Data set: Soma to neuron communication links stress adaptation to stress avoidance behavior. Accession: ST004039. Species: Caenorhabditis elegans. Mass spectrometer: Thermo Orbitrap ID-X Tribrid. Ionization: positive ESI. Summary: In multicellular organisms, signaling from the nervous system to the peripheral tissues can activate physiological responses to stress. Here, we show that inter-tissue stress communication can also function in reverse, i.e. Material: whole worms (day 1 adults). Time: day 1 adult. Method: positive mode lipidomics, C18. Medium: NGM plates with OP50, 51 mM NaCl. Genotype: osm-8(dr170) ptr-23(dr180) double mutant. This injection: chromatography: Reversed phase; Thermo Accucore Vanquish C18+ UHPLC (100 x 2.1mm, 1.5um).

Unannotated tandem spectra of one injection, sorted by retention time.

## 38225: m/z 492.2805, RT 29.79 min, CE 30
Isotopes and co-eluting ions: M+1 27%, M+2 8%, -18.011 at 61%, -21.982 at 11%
#,M/Z,Abundance
1,55.3493,43
2,69.8423,51
3,73.5017,41
4,74.0965,100
5,80.7843,42
6,99.0437,50
7,101.0598,49
8,370.5064,57

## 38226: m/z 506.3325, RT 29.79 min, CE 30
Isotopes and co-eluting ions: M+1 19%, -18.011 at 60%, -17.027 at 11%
#,M/Z,Abundance
1,59.0605,37
2,88.1119,100
3,97.0653,40
4,99.0434,31
5,102.1280,29
6,113.0593,28
7,176.8113,33
8,240.1440,30
9,327.9771,29

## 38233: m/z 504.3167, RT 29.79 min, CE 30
#,M/Z,Abundance
1,63.0568,22
2,88.1120,100
3,123.0803,34
4,248.2229,27

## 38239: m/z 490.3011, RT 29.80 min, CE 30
#,M/Z,Abundance
1,59.0602,40
2,88.1119,100
3,193.0212,29
4,316.0693,26
5,330.2386,35

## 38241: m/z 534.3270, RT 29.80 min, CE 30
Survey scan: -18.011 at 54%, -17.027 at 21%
#,M/Z,Abundance
1,56.8618,57
2,59.0604,100
3,71.4354,59
4,197.6729,71
5,223.6911,53
6,242.3056,59
7,263.3781,59

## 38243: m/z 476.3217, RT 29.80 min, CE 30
#,M/Z,Abundance
1,59.0604,94
2,85.8909,83
3,102.1273,99
4,155.0023,79
5,207.9500,80
6,266.7607,100

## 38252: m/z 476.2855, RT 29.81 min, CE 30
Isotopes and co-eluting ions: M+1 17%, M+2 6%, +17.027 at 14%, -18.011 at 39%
#,M/Z,Abundance
1,76.0765,73
2,88.1121,100
3,99.0437,80
4,153.0889,86
5,199.2311,74
6,345.1660,84
7,405.1025,82

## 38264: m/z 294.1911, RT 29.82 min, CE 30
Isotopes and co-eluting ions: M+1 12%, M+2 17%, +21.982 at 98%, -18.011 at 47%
#,M/Z,Abundance
1,61.2349,84
2,62.3973,83
3,63.2482,100
4,66.1738,78
5,68.5443,82
6,101.7087,95
7,126.0176,100
8,184.5463,93
9,192.6537,84
10,225.4049,98

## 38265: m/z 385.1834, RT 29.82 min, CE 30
#,M/Z,Abundance
1,88.1123,77
2,97.0644,91
3,123.0413,100
4,148.1280,72
5,364.1335,82

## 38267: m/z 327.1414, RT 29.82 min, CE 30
#,M/Z,Abundance
1,56.5272,91
2,123.0421,100
3,140.6664,92
4,176.6371,91

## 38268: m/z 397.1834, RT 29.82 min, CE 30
#,M/Z,Abundance
1,50.1901,80
2,51.5749,86
3,61.9930,100
4,76.6817,84
5,182.2404,91
6,212.8726,97

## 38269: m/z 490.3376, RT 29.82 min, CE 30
#,M/Z,Abundance
1,59.0606,60
2,74.0963,50
3,86.9263,55
4,88.1118,100
5,97.0646,61
6,115.0748,60
7,354.0973,57

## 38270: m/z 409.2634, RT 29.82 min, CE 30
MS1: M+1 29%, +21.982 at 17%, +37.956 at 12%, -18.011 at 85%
#,M/Z,Abundance
1,86.0820,100
2,92.8807,92
3,105.9640,87
4,115.0869,86
5,215.8714,85
6,220.2392,89
7,239.8659,86
8,250.0559,85
9,303.2661,85
10,365.8990,91

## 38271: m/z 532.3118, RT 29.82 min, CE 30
#,M/Z,Abundance
1,61.0928,58
2,88.1119,100
3,97.0645,66
4,319.8935,61
5,491.3148,58

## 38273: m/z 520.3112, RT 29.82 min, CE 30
#,M/Z,Abundance
1,65.2768,45
2,81.3897,44
3,88.1121,100
4,104.5372,45
5,123.0809,60
6,195.5173,49
7,264.5822,48
8,274.6187,44
9,303.6337,54
10,332.7411,46

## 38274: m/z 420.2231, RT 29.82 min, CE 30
#,M/Z,Abundance
1,50.9629,67
2,55.6952,82
3,58.3448,75
4,89.9120,69
5,97.0649,100
6,104.4639,64
7,186.4617,72
8,191.4421,71

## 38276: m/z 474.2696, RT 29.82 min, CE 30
#,M/Z,Abundance
1,59.0602,75
2,85.0606,45
3,85.8980,53
4,88.1122,100
5,270.9364,45
6,351.4009,45
7,446.0779,46

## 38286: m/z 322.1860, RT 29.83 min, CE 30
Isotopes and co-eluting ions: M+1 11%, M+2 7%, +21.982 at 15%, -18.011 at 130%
#,M/Z,Abundance
1,60.6716,86
2,86.6554,77
3,91.7606,74
4,99.0441,100
5,147.3996,71

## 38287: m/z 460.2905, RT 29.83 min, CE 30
#,M/Z,Abundance
1,80.0878,44
2,88.1119,100
3,102.1282,52
4,119.0857,54
5,143.1504,49
6,391.9799,53

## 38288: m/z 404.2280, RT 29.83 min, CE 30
#,M/Z,Abundance
1,83.0488,35
2,88.1120,100
3,99.0441,52
4,113.1460,35
5,123.0803,33
6,125.0796,32

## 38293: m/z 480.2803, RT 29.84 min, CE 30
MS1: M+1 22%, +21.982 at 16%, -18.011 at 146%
#,M/Z,Abundance
1,97.0651,100
2,119.4455,87
3,338.9018,71

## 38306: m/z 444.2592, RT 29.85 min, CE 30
#,M/Z,Abundance
1,63.9970,35
2,75.9327,30
3,88.1120,100
4,170.2072,28
5,275.3349,37
6,298.1626,33
7,355.7965,33

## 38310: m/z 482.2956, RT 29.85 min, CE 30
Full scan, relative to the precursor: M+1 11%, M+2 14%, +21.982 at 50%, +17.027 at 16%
#,M/Z,Abundance
1,58.9611,88
2,100.1186,84
3,110.0339,90
4,405.9897,100

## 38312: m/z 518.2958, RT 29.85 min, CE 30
#,M/Z,Abundance
1,88.1121,100
2,128.9992,63
3,164.0788,63
4,487.4860,67

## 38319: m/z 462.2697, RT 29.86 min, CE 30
#,M/Z,Abundance
1,88.1119,100
2,92.0189,44
3,97.0651,47
4,102.1277,56
5,334.6949,41
6,373.9290,43

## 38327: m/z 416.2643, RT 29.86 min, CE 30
#,M/Z,Abundance
1,52.8821,34
2,77.5205,36
3,88.1122,100
4,99.5867,34
5,187.3242,41
6,219.9534,35
7,365.3671,46

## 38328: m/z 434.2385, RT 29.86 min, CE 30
#,M/Z,Abundance
1,88.1124,100
2,97.0647,63
3,115.0461,38
4,121.9031,46
5,123.0800,50

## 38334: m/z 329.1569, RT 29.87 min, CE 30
#,M/Z,Abundance
1,155.9147,80
2,197.0771,100
3,255.1215,100

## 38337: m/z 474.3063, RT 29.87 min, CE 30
#,M/Z,Abundance
1,73.5306,50
2,88.1121,100
3,132.0480,56
4,239.9905,55

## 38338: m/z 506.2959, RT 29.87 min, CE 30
#,M/Z,Abundance
1,76.1803,28
2,84.3016,26
3,88.1119,100
4,92.9230,30
5,153.5123,26
6,344.2731,28

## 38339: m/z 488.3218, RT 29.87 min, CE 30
#,M/Z,Abundance
1,59.0602,42
2,88.1122,100
3,137.0971,36
4,191.8500,37

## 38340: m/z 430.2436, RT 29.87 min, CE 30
#,M/Z,Abundance
1,88.1119,100
2,89.0212,44
3,104.0816,37
4,123.0807,53

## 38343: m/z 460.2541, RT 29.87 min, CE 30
#,M/Z,Abundance
1,59.0602,66
2,88.1121,100
3,246.2647,59
4,274.7116,57

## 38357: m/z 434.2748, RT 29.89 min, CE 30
#,M/Z,Abundance
1,74.0966,100
2,88.1115,85
3,94.1050,54
4,97.0640,64
5,113.0596,57
6,286.8567,54
7,402.2443,56

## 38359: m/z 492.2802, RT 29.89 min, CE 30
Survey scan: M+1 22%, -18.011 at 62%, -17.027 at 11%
#,M/Z,Abundance
1,74.0965,100
2,97.0652,92
3,99.0440,71
4,123.0812,80
5,123.1257,65
6,234.7860,79

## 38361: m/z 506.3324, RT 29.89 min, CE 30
#,M/Z,Abundance
1,88.1122,100
2,97.0646,84
3,99.0442,56
4,268.0170,35
5,391.1780,30
6,498.8883,40

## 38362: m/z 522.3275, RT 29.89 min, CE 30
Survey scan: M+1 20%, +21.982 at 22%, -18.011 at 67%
#,M/Z,Abundance
1,57.9495,54
2,74.8759,57
3,88.1120,100
4,96.8826,49
5,97.0650,68
6,99.0444,75
7,341.0290,54
8,474.3791,66

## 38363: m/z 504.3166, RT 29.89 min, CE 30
#,M/Z,Abundance
1,88.1121,100
2,99.0443,47
3,113.1477,38
4,265.2652,41
5,429.2836,42

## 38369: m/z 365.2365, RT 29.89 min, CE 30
#,M/Z,Abundance
1,59.0603,91
2,104.9926,100
3,166.9208,68
4,166.9382,85
5,262.2779,69

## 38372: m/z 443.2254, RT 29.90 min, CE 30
#,M/Z,Abundance
1,56.0414,99
2,88.1116,82
3,178.8212,87
4,180.0385,96
5,415.6821,100

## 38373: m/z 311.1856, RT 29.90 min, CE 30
#,M/Z,Abundance
1,66.5125,70
2,92.2385,63
3,147.1985,64
4,219.4065,61
5,228.4964,65
6,311.1882,100

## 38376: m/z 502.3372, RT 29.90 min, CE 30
#,M/Z,Abundance
1,59.0601,55
2,59.9718,43
3,88.1117,100
4,95.0811,42
5,410.1039,53

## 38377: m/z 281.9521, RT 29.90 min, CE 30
#,M/Z,Abundance
1,55.8000,20
2,59.1079,22
3,69.1148,23
4,74.3681,18
5,104.9919,100
6,153.3141,19

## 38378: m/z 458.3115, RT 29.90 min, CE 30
#,M/Z,Abundance
1,52.9380,86
2,88.1123,96
3,254.8726,73
4,339.8599,81
5,347.0929,100
6,378.9701,75

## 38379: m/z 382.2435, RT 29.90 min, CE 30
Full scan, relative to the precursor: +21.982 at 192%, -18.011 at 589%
#,M/Z,Abundance
1,72.0548,73
2,75.4160,78
3,102.5800,83
4,132.3253,76
5,271.0321,100
6,377.7608,84

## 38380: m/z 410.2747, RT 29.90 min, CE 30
#,M/Z,Abundance
1,107.8857,100
2,133.0769,88
3,193.1820,81
4,225.9514,90

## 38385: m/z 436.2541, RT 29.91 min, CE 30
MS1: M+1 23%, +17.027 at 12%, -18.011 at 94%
#,M/Z,Abundance
1,63.6262,100
2,124.1843,97
3,206.5165,93
4,334.9676,86

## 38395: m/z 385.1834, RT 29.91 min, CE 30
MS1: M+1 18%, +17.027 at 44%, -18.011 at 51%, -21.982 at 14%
#,M/Z,Abundance
1,59.0603,100
2,97.0647,99
3,123.0413,89
4,123.0813,73
5,197.0783,71
6,325.0582,69

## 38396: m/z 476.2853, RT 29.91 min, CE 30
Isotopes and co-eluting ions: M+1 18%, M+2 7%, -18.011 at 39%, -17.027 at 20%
#,M/Z,Abundance
1,80.9825,83
2,97.0656,82
3,99.0435,85
4,102.1274,95
5,239.3035,100
6,410.3823,89

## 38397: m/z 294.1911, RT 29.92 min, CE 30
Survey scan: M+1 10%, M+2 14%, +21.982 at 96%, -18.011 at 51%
#,M/Z,Abundance
1,56.0209,77
2,60.5982,100
3,179.7524,76
4,249.6681,86

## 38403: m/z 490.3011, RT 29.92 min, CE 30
#,M/Z,Abundance
1,59.0603,55
2,88.1119,100
3,123.0788,30
4,163.1147,36
5,382.8339,31
6,383.1037,30
7,432.0791,32
8,451.7643,30

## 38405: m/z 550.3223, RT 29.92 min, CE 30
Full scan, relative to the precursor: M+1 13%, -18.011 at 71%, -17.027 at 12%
#,M/Z,Abundance
1,59.0606,100
2,97.0900,82
3,130.1551,85
4,412.3965,94

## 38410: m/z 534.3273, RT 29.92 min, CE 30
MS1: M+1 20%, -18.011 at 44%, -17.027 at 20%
#,M/Z,Abundance
1,76.5223,86
2,100.8318,94
3,118.7698,82
4,123.0808,100
5,181.3738,96
6,210.5557,91
7,313.5948,89

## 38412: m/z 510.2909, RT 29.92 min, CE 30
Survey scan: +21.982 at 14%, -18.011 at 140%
#,M/Z,Abundance
1,83.5656,81
2,123.7119,83
3,135.3127,72
4,198.6323,100
5,285.3936,86
6,359.1227,87
7,409.7587,83
8,447.2324,93

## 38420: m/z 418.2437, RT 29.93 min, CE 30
#,M/Z,Abundance
1,59.0601,40
2,70.0336,34
3,71.0384,38
4,74.0965,70
5,88.1121,100
6,102.1280,46
7,137.0985,39
8,234.9618,30

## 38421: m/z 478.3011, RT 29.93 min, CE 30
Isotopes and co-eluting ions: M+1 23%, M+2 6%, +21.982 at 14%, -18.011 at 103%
#,M/Z,Abundance
1,76.0576,68
2,82.0192,64
3,88.1126,84
4,97.0647,95
5,99.0435,100
6,115.0749,82
7,234.9084,84

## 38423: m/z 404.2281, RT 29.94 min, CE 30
#,M/Z,Abundance
1,88.1121,100
2,97.0645,36
3,99.0437,38
4,155.1064,30
5,318.6897,26
6,358.7551,29

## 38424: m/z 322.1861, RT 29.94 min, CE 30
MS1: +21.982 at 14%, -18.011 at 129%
#,M/Z,Abundance
1,79.9915,57
2,99.0442,100
3,112.5156,68
4,197.3144,60

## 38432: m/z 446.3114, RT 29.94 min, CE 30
#,M/Z,Abundance
1,88.1121,100
2,96.0649,30
3,99.0426,34
4,123.0812,33

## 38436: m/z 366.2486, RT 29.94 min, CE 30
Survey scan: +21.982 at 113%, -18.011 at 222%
#,M/Z,Abundance
1,63.7104,84
2,83.7214,100
3,141.4931,84
4,220.9520,93

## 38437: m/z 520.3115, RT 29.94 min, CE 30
#,M/Z,Abundance
1,88.1121,100
2,208.0723,61
3,268.2162,52
4,268.9572,58
5,500.3882,56

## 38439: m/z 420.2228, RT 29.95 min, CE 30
#,M/Z,Abundance
1,88.1117,83
2,97.0648,100
3,99.0441,98
4,403.8070,67

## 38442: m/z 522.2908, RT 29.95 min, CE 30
#,M/Z,Abundance
1,88.1120,100
2,97.0647,50
3,110.7798,41
4,117.6590,42
5,422.4716,43

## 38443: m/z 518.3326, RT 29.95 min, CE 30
#,M/Z,Abundance
1,88.1120,100
2,97.0648,68
3,139.0921,64
4,186.8684,70

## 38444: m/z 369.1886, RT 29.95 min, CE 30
#,M/Z,Abundance
1,106.5412,41
2,209.0780,100
3,241.1015,51

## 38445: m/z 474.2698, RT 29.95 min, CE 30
#,M/Z,Abundance
1,51.3660,44
2,60.9538,50
3,70.2820,38
4,88.1120,100
5,111.3203,43
6,356.8329,44

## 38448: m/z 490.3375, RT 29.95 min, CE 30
#,M/Z,Abundance
1,59.0602,70
2,63.9852,48
3,65.0281,48
4,65.9096,54
5,88.1119,100
6,97.0647,78
7,256.7254,54

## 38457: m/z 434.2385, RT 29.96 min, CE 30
#,M/Z,Abundance
1,73.8479,37
2,74.0964,84
3,88.1121,100
4,200.2829,46
5,237.3530,40
6,402.4797,37

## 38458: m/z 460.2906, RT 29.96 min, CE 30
#,M/Z,Abundance
1,88.1120,100
2,113.0599,49
3,119.0856,69
4,447.2230,37

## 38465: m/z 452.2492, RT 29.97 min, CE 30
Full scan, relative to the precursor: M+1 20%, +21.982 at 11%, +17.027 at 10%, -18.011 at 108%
#,M/Z,Abundance
1,101.0600,90
2,113.0603,100
3,185.9934,71
4,352.8280,70

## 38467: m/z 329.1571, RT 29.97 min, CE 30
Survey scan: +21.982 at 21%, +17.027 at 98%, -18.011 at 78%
#,M/Z,Abundance
1,103.0741,100
2,108.8475,80
3,189.9072,81
4,282.0930,85
5,329.1561,98

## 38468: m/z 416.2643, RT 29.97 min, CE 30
#,M/Z,Abundance
1,58.7798,28
2,60.1464,28
3,88.1120,100
4,164.2379,31
5,184.0813,29
6,195.0411,33

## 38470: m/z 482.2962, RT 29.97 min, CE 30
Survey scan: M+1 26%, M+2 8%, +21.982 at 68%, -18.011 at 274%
#,M/Z,Abundance
1,54.8620,85
2,62.3646,88
3,114.6548,93
4,125.0460,99
5,180.5128,100

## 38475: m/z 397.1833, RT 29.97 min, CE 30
#,M/Z,Abundance
1,108.0328,89
2,131.9294,87
3,261.7176,100
4,314.0156,91

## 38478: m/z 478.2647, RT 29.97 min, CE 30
#,M/Z,Abundance
1,59.0603,66
2,88.1121,100
3,97.0650,73
4,106.0834,49

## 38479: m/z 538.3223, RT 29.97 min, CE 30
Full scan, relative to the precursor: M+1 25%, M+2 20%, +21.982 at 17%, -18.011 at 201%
#,M/Z,Abundance
1,58.4187,94
2,98.6570,83
3,100.6285,99
4,126.6016,100
5,169.9385,89
6,445.2527,92

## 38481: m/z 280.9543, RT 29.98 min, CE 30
#,M/Z,Abundance
1,65.9380,15
2,75.8820,16
3,104.9921,100
4,111.1320,15
5,119.0948,16
6,123.0793,18

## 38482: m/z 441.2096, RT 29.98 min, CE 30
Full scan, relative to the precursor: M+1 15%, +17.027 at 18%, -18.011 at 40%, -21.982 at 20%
#,M/Z,Abundance
1,79.1981,82
2,81.2384,80
3,94.6121,83
4,111.1826,88
5,115.5023,93
6,141.3842,84
7,178.5383,88
8,187.6186,100
9,341.8197,90
10,360.9654,89

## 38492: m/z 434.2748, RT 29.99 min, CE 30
#,M/Z,Abundance
1,59.0602,66
2,62.9397,54
3,74.0960,85
4,88.1117,85
5,99.0439,100
6,103.1085,57
7,115.8869,68
8,123.0811,63
9,306.9687,69

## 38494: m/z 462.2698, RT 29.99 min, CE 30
#,M/Z,Abundance
1,59.0192,43
2,77.0279,47
3,88.1122,100
4,97.0644,72
5,99.0442,54
6,102.1282,59
7,216.2120,47
8,262.2576,55
9,356.9613,52
10,369.9421,51

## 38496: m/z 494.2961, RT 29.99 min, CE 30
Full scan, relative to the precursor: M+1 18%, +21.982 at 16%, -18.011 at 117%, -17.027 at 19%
#,M/Z,Abundance
1,83.3111,77
2,97.0648,100
3,123.2668,75
4,213.1308,75
5,227.7802,79

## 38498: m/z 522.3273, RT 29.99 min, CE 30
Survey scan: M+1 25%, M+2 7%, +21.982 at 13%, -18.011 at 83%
#,M/Z,Abundance
1,62.9366,63
2,88.1119,100
3,97.0643,88
4,241.8322,63

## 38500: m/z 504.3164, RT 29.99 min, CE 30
#,M/Z,Abundance
1,88.1117,100
2,91.9013,47
3,99.0441,63
4,119.0963,57
5,140.1512,55
6,292.8813,43
7,488.9443,47

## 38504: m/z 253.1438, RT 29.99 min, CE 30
#,M/Z,Abundance
1,63.8161,80
2,177.4950,100
3,253.1417,96

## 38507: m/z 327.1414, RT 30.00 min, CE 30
#,M/Z,Abundance
1,83.0509,90
2,112.9235,100
3,121.1016,83
4,185.9935,83

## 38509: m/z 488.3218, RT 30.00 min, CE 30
#,M/Z,Abundance
1,59.0605,68
2,88.1121,100
3,127.1031,44
4,142.1302,43

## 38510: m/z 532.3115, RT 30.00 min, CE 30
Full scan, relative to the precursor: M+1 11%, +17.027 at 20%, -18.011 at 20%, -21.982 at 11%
#,M/Z,Abundance
1,67.2666,65
2,72.3996,57
3,81.3527,48
4,88.1118,100
5,193.0047,50
6,246.6482,58
7,340.0291,53

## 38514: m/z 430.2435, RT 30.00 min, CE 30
#,M/Z,Abundance
1,88.1122,100
2,192.3367,31
3,227.1999,34
4,310.8662,29
